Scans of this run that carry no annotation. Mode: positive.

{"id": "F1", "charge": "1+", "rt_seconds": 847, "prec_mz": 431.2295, "mz": [98.9831,263.0432,319.1052,375.1676], "intensity": [10,8,56,100]}

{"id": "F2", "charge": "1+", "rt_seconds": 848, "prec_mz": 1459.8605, "mz": [463.0792,660.4234,773.2455,865.9906,1170.6080,1199.5891,1225.5428,1373.4692,1374.2274,1422.7444,1439.6332,1443.2366,1445.3085,1458.0415], "intensity": [26,18,15,38,26,20,40,33,26,23,56,100,36,29]}

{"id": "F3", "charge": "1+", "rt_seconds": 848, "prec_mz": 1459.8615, "mz": [403.1792,772.1625,823.6133,952.0476,1035.7007,1087.1024,1127.8416,1305.1680,1374.8955,1420.9169,1440.6190,1441.5834,1442.4491,1452.7058], "intensity": [80,55,24,26,36,22,47,50,32,100,30,74,46,46]}

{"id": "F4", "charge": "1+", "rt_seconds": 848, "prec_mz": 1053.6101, "mz": [375.1544,431.2135,510.2513,572.8747,585.1990,618.1191,756.7502,771.6523,788.8405,802.3425,974.5230,997.4042,1038.5073,1046.2650], "intensity": [92,87,74,62,61,53,60,61,56,61,59,100,56,52]}

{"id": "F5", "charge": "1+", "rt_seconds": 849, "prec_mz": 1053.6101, "mz": [426.0438,491.7237,566.4664,585.1357,751.4028,904.8972,991.6510,996.5156,997.4401,1006.2097,1022.5736,1034.4854,1035.4929,1036.7451], "intensity": [6,7,21,9,10,5,17,14,100,7,42,8,18,7]}

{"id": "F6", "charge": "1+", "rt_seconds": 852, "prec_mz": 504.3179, "mz": [320.1099,375.1684,376.1708,431.2299,432.2324,488.2948,504.3218], "intensity": [5,40,100,15,75,24,4]}

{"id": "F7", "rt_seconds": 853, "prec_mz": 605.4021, "mz": [95.0844,97.1000,109.0999,111.1156,118.0847,121.0997,123.1154,135.1150,137.1311,149.1306,247.2386,265.2496,267.2643,563.2147], "intensity": [100,56,77,45,20,48,51,47,29,23,24,83,45,31]}

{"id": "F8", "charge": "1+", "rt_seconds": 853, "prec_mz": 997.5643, "mz": [214.9760,263.0264,318.1677,319.0810,338.2177,375.1536,454.1024,504.3147,509.2729,510.2753,511.2783,531.2545,773.2498,849.6187], "intensity": [4,4,3,4,3,7,4,4,55,100,51,9,4,3]}

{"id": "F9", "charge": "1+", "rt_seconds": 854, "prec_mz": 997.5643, "mz": [509.2602,510.2524,511.2739,512.1022], "intensity": [56,100,63,3]}

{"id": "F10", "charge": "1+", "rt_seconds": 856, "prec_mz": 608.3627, "mz": [421.3578,436.3422,463.0287,496.4084,545.2463,547.8483,549.2993,550.2762,551.3807,552.2748,553.2559,565.1634,590.4326,591.2645], "intensity": [21,25,18,18,21,20,56,100,30,31,50,29,40,36]}

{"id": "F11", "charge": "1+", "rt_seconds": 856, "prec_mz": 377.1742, "mz": [263.0439,264.0468,265.0491,320.1089,321.1113,377.1734], "intensity": [6,25,31,34,100,75]}

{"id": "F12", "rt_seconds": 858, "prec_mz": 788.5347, "mz": [167.8932,184.0710,227.0656,248.8102,279.1726,342.2571,375.1532,393.2172,431.2155,603.5254], "intensity": [5,100,4,5,4,4,18,6,8,30]}

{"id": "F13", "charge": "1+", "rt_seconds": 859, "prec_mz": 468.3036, "mz": [104.1059,184.0709,285.2390,450.2920,468.3022], "intensity": [48,100,4,9,13]}

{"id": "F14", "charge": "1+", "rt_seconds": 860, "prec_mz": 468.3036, "mz": [104.1031,184.0690,450.3335,451.0155], "intensity": [11,25,100,6]}

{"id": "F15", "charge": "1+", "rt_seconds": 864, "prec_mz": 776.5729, "mz": [184.0376,506.2230,516.3136,531.3839,591.6271,593.5824,655.3884,691.2301,702.7242,715.9573,733.3568,747.4662,759.0048,759.7073], "intensity": [11,7,5,4,100,3,4,9,4,15,11,4,31,26]}

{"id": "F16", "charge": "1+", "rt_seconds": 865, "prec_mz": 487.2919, "mz": [319.1051,375.1671,431.2285], "intensity": [20,100,14]}

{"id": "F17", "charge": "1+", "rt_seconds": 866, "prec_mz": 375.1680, "mz": [263.0437,319.1054,375.1676], "intensity": [48,100,54]}

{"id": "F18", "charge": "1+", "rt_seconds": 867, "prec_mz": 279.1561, "mz": [109.0948,145.0892,148.9469,187.1140,205.0752,261.1906,262.2349,269.8027], "intensity": [4,4,7,6,100,18,4,16]}

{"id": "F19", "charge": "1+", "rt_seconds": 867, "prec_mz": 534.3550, "mz": [195.0000,340.2863,375.1641,376.1705,377.1732,431.2275,432.2316,433.2348,488.2955,489.2963,534.3495], "intensity": [11,3,24,72,94,6,43,100,6,47,11]}

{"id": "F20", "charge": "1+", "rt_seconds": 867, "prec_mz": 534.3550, "mz": [432.2896,433.2174,488.3340,489.3067], "intensity": [8,17,17,100]}

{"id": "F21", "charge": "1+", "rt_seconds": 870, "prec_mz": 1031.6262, "mz": [133.0850,222.7964,247.2018,319.0992,375.1491,531.2556,580.7986,919.3676,920.3721,943.8934,975.4313,976.4308,996.6716,1012.5013], "intensity": [6,5,7,6,14,10,5,36,15,6,100,41,5,5]}

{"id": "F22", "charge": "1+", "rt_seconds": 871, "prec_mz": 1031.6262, "mz": [529.3802,530.4792,913.8068,918.4839,919.4452,946.7626,973.7159,974.5652,975.5613,976.5221,1010.1196,1012.5808,1013.6754,1014.7628], "intensity": [6,7,6,9,20,7,11,38,100,17,6,9,65,56]}

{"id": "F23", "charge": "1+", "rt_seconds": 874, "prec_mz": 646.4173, "mz": [142.1552,160.1305,283.0248,340.3524,466.3340,533.7451,548.3851,586.4296,601.3340,602.3824,611.4517,625.1729,628.4743,629.4150], "intensity": [14,45,11,10,11,10,19,57,15,12,10,12,100,11]}

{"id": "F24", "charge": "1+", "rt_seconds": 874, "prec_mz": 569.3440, "mz": [393.0832,457.1556,475.1667,510.2747,511.2787,513.2181,531.2290], "intensity": [6,5,9,15,100,13,14]}

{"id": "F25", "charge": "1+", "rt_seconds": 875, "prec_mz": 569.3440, "mz": [325.3031,381.2531,419.1733,477.1144,509.2132,510.3100,511.3263,512.5590,513.2910,514.2572,527.3417,551.3157,552.1592,560.6854], "intensity": [5,5,4,8,4,17,100,5,41,7,8,12,15,10]}

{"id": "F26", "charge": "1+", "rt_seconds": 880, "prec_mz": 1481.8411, "mz": [939.4438,995.5970,996.4453,1179.6184,1229.3813,1261.5431,1293.7950,1396.7493,1425.7534,1426.5164,1445.1664,1447.8562,1460.5201,1464.8621], "intensity": [13,100,7,12,7,4,8,10,24,10,10,7,5,4]}

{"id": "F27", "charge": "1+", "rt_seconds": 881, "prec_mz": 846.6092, "mz": [281.0298,492.8542,531.2924,562.2921,564.1866,615.4436,639.7742,661.6725,692.6224,759.5942,787.3092,828.4236,829.5762,831.0071], "intensity": [6,7,8,12,19,6,12,100,10,16,6,19,10,7]}

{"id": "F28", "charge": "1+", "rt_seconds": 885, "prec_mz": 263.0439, "mz": [133.1682,135.0987,147.0978,151.1387,175.1368,177.1227,183.1041,184.9452,189.1969,199.1343,217.2245,219.2450,233.1799,245.1584], "intensity": [13,10,7,10,6,7,9,6,7,6,11,11,13,100]}

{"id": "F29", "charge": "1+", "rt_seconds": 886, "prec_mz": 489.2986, "mz": [319.1087,320.1093,321.1111,375.1650,376.1714,377.1737,432.2303,433.2347], "intensity": [3,14,14,14,75,100,9,19]}

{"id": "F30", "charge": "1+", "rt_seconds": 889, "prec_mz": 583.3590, "mz": [341.1812,367.1515,395.3087,449.2191,473.1500,487.3356,489.2992,520.4493,523.1541,525.2408,527.4898,555.3496,565.2383,566.4372], "intensity": [4,4,4,7,7,6,5,5,6,100,8,4,28,15]}

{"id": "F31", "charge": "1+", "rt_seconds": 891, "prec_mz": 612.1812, "mz": [149.0432,221.0808,223.0481,223.0774,271.2023,279.1105,285.0062,287.0027,335.1708,355.0652,356.0658,357.0635,539.0896,595.1548], "intensity": [23,41,34,19,21,87,34,16,24,64,40,100,41,23]}

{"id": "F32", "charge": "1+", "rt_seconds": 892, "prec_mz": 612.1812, "mz": [223.0988,355.0299,356.2367,357.0459,553.1600,556.3755,567.6340,594.6792,595.2982], "intensity": [4,9,5,25,4,4,4,14,100]}

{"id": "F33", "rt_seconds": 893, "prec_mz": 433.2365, "mz": [210.9281,318.8474,320.8882,322.9433,375.2339,376.1505,377.1676], "intensity": [5,5,37,25,3,34,100]}

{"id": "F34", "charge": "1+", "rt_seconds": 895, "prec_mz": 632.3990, "mz": [145.9316,515.1285,547.2625,558.5743,566.2836,572.3454,574.3571,576.3315,586.4854,614.4143,615.4777,617.5499,618.3325,623.7065], "intensity": [23,4,19,4,4,15,5,7,4,100,40,5,4,7]}

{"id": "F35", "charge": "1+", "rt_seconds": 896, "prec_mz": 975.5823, "mz": [319.1061,320.1050,364.2337,375.1669,376.1707,377.1742,431.2294,432.2325,433.2352,488.2990,489.2971,531.2552], "intensity": [10,9,3,100,100,34,33,43,19,4,6,5]}

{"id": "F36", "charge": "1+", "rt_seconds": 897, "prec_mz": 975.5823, "mz": [262.9958,264.0672,319.1078,320.0793,375.1133,376.1354,377.2393,431.1953,432.2002,433.2788,487.2675,488.3018,489.2830,957.5273], "intensity": [5,4,14,6,49,59,14,25,51,22,50,100,64,5]}

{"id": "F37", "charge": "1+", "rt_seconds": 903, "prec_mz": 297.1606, "mz": [91.0533,105.0687,117.0685,129.0684,141.0682,167.0835,181.0989,193.0987,205.0985,219.1140,297.1607], "intensity": [100,4,3,15,4,12,28,43,57,42,12]}

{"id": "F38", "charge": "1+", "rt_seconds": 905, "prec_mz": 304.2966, "mz": [132.1267,168.1089,212.2672,219.2763,244.0123,258.3266,259.1787,262.9458,268.2273,275.2841,276.0907,277.2164,286.2126,287.0260], "intensity": [6,4,100,6,7,7,8,4,4,4,7,4,29,38]}

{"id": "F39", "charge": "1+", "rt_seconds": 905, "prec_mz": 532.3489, "mz": [176.9899,195.0002,320.1095,339.2849,375.1673,376.1708,431.2278,432.2319,488.2939], "intensity": [6,58,4,21,49,100,26,95,39]}

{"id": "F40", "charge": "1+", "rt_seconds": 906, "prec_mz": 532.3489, "mz": [194.9493,431.2953,432.3282,487.4216,488.3203,515.3096,516.3576], "intensity": [7,5,17,12,100,6,4]}

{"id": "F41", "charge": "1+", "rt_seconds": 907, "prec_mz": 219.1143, "mz": [91.0635,135.1625,137.1082,141.0228,145.1600,147.1471,149.1712,163.1669,191.1461,201.1863,202.1977], "intensity": [100,6,3,86,15,10,7,9,9,26,8]}

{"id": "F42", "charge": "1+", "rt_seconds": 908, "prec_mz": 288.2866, "mz": [106.0229,161.1900,169.1611,178.0559,180.0501,225.1877,227.1887,228.1638,232.2415,243.1283,255.2124,270.2194,271.1594,279.0555], "intensity": [100,10,3,15,3,4,19,5,4,4,5,41,31,9]}

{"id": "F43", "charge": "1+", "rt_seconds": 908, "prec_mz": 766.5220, "mz": [121.0633,131.0686,133.0842,147.0787,149.0943,163.1099,165.0887,175.0941,177.1097,191.1039,209.1142,247.2024,273.2177,291.2281], "intensity": [16,10,100,14,8,6,19,6,22,6,6,52,8,70]}

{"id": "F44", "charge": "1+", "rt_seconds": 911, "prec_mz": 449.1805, "mz": [97.0038,117.0087,147.0188,149.0343,159.0185,165.0290,179.0444,210.9889,213.0047,243.0152,353.1836,361.0922,417.1537,449.1795], "intensity": [8,100,47,13,6,27,12,5,16,79,8,13,14,6]}

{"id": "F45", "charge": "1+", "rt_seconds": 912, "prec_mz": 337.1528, "mz": [191.2367,231.1143,254.7404,265.3303,267.2127,277.1389,294.0730,294.9860,301.2386,305.2414,309.3009,318.2065,319.2176,320.2088], "intensity": [4,6,5,5,5,18,5,4,10,4,8,6,100,7]}

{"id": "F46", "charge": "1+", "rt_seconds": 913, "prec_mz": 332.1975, "mz": [91.0531,98.9833,100.9469,102.9995,119.0840,128.9510,136.1102,181.7955,205.1812,227.2319,240.2650,248.1975,290.2439,306.2565], "intensity": [27,5,4,4,30,5,25,3,5,4,23,51,100,4]}

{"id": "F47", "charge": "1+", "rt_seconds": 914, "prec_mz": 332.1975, "mz": [136.0260,171.1280,219.1395,220.0859,237.1811,240.2169,252.0928,258.1277,287.2659,288.0663,290.3190,297.2370,314.1501,315.2006], "intensity": [11,11,29,8,14,12,6,6,12,6,100,62,91,61]}

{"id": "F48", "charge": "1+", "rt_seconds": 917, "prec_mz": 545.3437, "mz": [279.2154,298.3699,347.2773,407.0938,455.3051,471.4753,485.2148,487.2232,499.4060,518.2610,527.3881,528.3098,529.0861,535.9116], "intensity": [14,9,9,9,9,11,37,9,22,13,100,63,19,15]}

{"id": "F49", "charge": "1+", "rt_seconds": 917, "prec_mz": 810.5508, "mz": [120.9646,121.0633,131.0684,133.0842,147.0785,149.0940,165.0888,177.1098,207.9953,247.2022,273.2180,291.2282,603.5253,625.5079], "intensity": [11,20,10,100,18,10,17,21,67,57,7,70,14,8]}

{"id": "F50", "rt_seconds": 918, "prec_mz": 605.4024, "mz": [95.0845,97.1001,109.1000,111.1155,121.0997,123.1153,135.1151,137.1307,149.1303,151.1461,165.1611,247.2386,265.2494,267.2649], "intensity": [100,51,66,36,40,44,41,17,22,13,10,29,86,36]}

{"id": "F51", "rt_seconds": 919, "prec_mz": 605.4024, "mz": [265.3063,267.2552,289.3476,321.3836,363.3584,520.0092,531.5048,545.2415,546.3603,547.4135,569.3609,587.3102,588.3107], "intensity": [13,6,4,4,5,4,8,4,18,100,3,12,8]}

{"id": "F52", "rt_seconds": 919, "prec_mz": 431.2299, "mz": [98.9831,208.9503,210.9472,318.9178,320.9146,375.1668], "intensity": [100,41,22,4,8,8]}

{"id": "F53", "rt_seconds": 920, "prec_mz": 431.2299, "mz": [208.9209,210.8911,318.9132,320.8765,375.1666,413.2207], "intensity": [9,5,49,100,87,5]}

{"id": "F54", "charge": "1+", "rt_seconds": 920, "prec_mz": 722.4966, "mz": [121.0632,131.0690,133.0842,135.0788,147.0785,149.0941,163.1094,165.0887,177.1099,184.0709,209.1154,247.2023,273.2171,291.2281], "intensity": [41,6,100,10,26,14,12,18,12,17,4,99,5,60]}

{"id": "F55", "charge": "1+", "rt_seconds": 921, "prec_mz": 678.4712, "mz": [121.0633,131.0688,133.0843,147.0787,149.0942,163.1098,165.0889,177.1099,191.1043,209.1147,247.2026,273.2180,291.2284,335.2533], "intensity": [21,9,100,12,7,5,22,21,6,7,48,7,76,4]}

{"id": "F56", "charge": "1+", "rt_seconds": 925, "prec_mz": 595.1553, "mz": [271.2121,279.0615,335.1506,389.0766,415.1884,457.4164,483.0412,509.2062,539.1594,565.1682,566.1290,576.5621,577.4205,586.9822], "intensity": [10,18,46,7,59,15,16,9,100,30,18,7,17,11]}

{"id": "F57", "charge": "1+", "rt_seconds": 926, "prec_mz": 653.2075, "mz": [339.1324,533.2747,535.8787,539.2892,541.2200,555.4420,568.1706,590.1952,597.3064,609.2542,626.0837,635.4014,636.4413,644.8879], "intensity": [14,12,11,9,10,20,13,17,100,16,13,41,37,9]}

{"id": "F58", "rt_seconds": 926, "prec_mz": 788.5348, "mz": [101.0762,184.0708,185.0754,210.7800,212.8187,236.9054,424.8426,429.0385,547.2642,598.2276,603.5276,688.5158,766.9796], "intensity": [5,100,6,6,7,5,7,5,5,6,27,6,6]}

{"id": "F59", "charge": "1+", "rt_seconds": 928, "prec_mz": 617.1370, "mz": [286.9460,302.8098,312.2527,437.2137,485.1938,503.2233,519.1598,532.2955,553.5783,557.5068,559.1779,599.4330,609.0150,617.1452], "intensity": [3,2,2,38,2,3,2,8,2,3,3,11,6,100]}

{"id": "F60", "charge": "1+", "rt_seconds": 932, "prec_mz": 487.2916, "mz": [319.1050,375.1673,431.2285], "intensity": [20,100,15]}

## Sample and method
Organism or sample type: Homo sapiens
Mass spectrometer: LTQ Orbitrap Velos
This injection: strain: Calu-3; material: cultured lung cells, lipid extract; treatment: mock infection; extract: MPLEx chloroform/methanol, organic phase (lipids); method: lipidomics LC-MS/MS, positive mode, C18 column, LTQ Orbitrap Velos; time: 24 h
Project: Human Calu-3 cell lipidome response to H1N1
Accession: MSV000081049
